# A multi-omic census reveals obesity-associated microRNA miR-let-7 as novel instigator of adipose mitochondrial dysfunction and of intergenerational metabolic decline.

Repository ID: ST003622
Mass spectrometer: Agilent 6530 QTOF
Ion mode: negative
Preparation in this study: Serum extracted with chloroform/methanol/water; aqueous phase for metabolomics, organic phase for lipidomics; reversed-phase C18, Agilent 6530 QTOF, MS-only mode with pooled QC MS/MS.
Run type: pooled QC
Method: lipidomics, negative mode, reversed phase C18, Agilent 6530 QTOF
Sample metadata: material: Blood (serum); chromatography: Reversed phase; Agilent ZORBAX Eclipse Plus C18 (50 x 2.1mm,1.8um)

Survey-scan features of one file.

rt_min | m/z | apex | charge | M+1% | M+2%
5.74 | 288.014 | 1.6e3 | - | - | -
5.74 | 886.531 | 1.6e3 | 1 | 58 | -
5.74 | 1172.617 | 1.2e3 | 1 | 59 | -
5.75 | 752.528 | 2.1e3 | - | - | -
5.75 | 1084.600 | 2.0e3 | 1 | 65 | 29
5.75 | 572.479 | 1.7e3 | 1 | 41 | 46
5.75 | 934.612 | 1.2e3 | 1 | 64 | -
5.75 | 788.617 | 1.7e3 | 1 | 50 | -
5.75 | 650.496 | 1.7e3 | 1 | 59 | -
5.75 | 1166.602 | 1.4e3 | 1 | 71 | -
5.75 | 254.221 | 1.3e3 | - | - | -
5.76 | 171.135 | 1.4e3 | - | - | -
5.77 | 582.510 | 2.1e3 | 1 | 44 | -
5.77 | 821.574 | 2.0e3 | - | - | -
5.77 | 806.532 | 1.9e3 | - | - | -
5.78 | 217.122 | 2.0e3 | - | - | -
5.78 | 701.529 | 1.5e3 | - | - | -
5.78 | 577.445 | 1.2e3 | - | - | -
5.78 | 156.028 | 1.1e3 | - | - | -
5.79 | 449.149 | 1.1e3 | - | - | -
5.80 | 365.265 | 1.5e3 | - | - | -
5.81 | 115.037 | 1.1e3 | - | - | -
5.82 | 644.529 | 2.9e3 | 1 | 52 | -
5.82 | 653.467 | 2.2e3 | - | - | -
5.82 | 639.565 | 1.4e3 | 1 | 60 | -
5.83 | 135.030 | 1.6e3 | - | - | -
5.83 | 806.537 | 1.5e3 | 1 | 66 | -
5.83 | 584.516 | 1.1e3 | 1 | 44 | -
5.84 | 236.974 | 1.6e3 | - | - | -
5.84 | 584.508 | 1.2e3 | 1 | 40 | -
5.84 | 157.084 | 1.2e3 | - | - | -
5.84 | 752.599 | 2.0e3 | 1 | 54 | -
5.84 | 812.622 | 1.6e3 | - | - | -
5.84 | 466.311 | 1.4e3 | - | - | -
5.84 | 353.207 | 1.1e3 | - | - | -
5.85 | 946.580 | 1.4e3 | 1 | 59 | -
5.85 | 236.971 | 1.4e3 | - | - | -
5.86 | 774.662 | 1.1e3 | - | - | -
5.87 | 234.976 | 3.0e3 | - | - | -
5.87 | 929.623 | 2.3e3 | - | - | -
5.88 | 873.612 | 1.1e3 | - | - | -
5.89 | 726.540 | 2.1e3 | 1 | 43 | -
5.89 | 155.000 | 2.1e3 | - | - | -
5.89 | 212.098 | 1.4e3 | - | - | -
5.89 | 802.607 | 1.1e3 | 1 | 72 | -
5.89 | 511.350 | 1.7e3 | - | - | -
5.91 | 1026.597 | 2.7e3 | 1 | 57 | -
5.92 | 269.245 | 1.6e3 | - | - | -
5.92 | 335.219 | 1.6e3 | - | - | -
5.94 | 1108.599 | 1.3e3 | 1 | 67 | -
5.94 | 752.569 | 1.2e3 | - | - | -
5.95 | 301.006 | 1.3e3 | - | - | -
5.96 | 1114.616 | 2.1e3 | 1 | 56 | -
5.96 | 736.528 | 1.4e3 | 1 | 48 | -
5.97 | 489.393 | 2.5e3 | - | - | -
5.97 | 740.601 | 1.5e3 | 1 | 60 | -
5.97 | 800.626 | 1.4e3 | 1 | 56 | 55
5.97 | 1090.617 | 1.1e3 | 1 | 73 | 46
5.98 | 918.622 | 2.4e3 | 1 | 66 | -
5.98 | 116.973 | 1.4e3 | - | - | -
5.98 | 467.409 | 1.3e3 | 1 | 39 | -
5.98 | 840.588 | 1.2e3 | 1 | 61 | -
5.98 | 254.220 | 1.1e3 | - | - | -
5.99 | 778.617 | 2.6e3 | 1 | 47 | -
5.99 | 906.548 | 2.2e3 | 1 | 55 | -
5.99 | 838.639 | 1.9e3 | 1 | 60 | -
5.99 | 195.084 | 1.5e3 | - | - | -
5.99 | 988.553 | 1.4e3 | - | - | -
5.99 | 976.624 | 2.6e3 | 1 | 53 | 31
5.99 | 335.034 | 1.4e3 | - | - | -
5.99 | 622.539 | 1.2e3 | 1 | 52 | -
5.99 | 388.031 | 1.1e3 | - | - | -
6.00 | 297.084 | 1.4e3 | - | - | -
6.01 | 171.095 | 2.3e3 | - | - | -
6.01 | 309.176 | 1.6e3 | - | - | -
6.02 | 902.597 | 2.6e3 | 1 | 56 | -
6.02 | 369.300 | 2.6e3 | 1 | 33 | -
6.02 | 269.088 | 1.7e3 | - | - | -
6.02 | 577.446 | 1.2e3 | - | - | -
6.02 | 874.573 | 1.2e3 | - | - | -
6.02 | 321.002 | 1.1e3 | - | - | -
6.02 | 832.608 | 1.1e3 | - | - | -
6.03 | 770.603 | 2.3e3 | 1 | 48 | -
6.03 | 637.470 | 1.8e3 | - | - | -
6.04 | 381.297 | 1.2e3 | - | - | -
6.04 | 203.030 | 1.4e3 | - | - | -
6.05 | 760.529 | 2.5e3 | 1 | 46 | -
6.05 | 283.030 | 1.9e3 | - | - | -
6.05 | 878.568 | 1.4e3 | - | - | -
6.05 | 767.845 | 1.3e3 | - | - | -
6.05 | 1006.541 | 1.2e3 | - | - | -
6.06 | 1012.554 | 2.5e3 | 1 | 65 | -
6.06 | 280.236 | 1.2e3 | - | - | -
6.06 | 830.613 | 1.1e3 | - | - | -
6.07 | 305.215 | 2.6e3 | - | - | -
6.07 | 830.533 | 1.4e3 | - | - | -
6.07 | 1189.752 | 1.3e3 | 1 | 83 | -
6.08 | 1035.631 | 3.1e3 | - | - | -
6.08 | 582.545 | 1.9e3 | 1 | 43 | -
6.08 | 773.562 | 1.4e3 | - | - | -
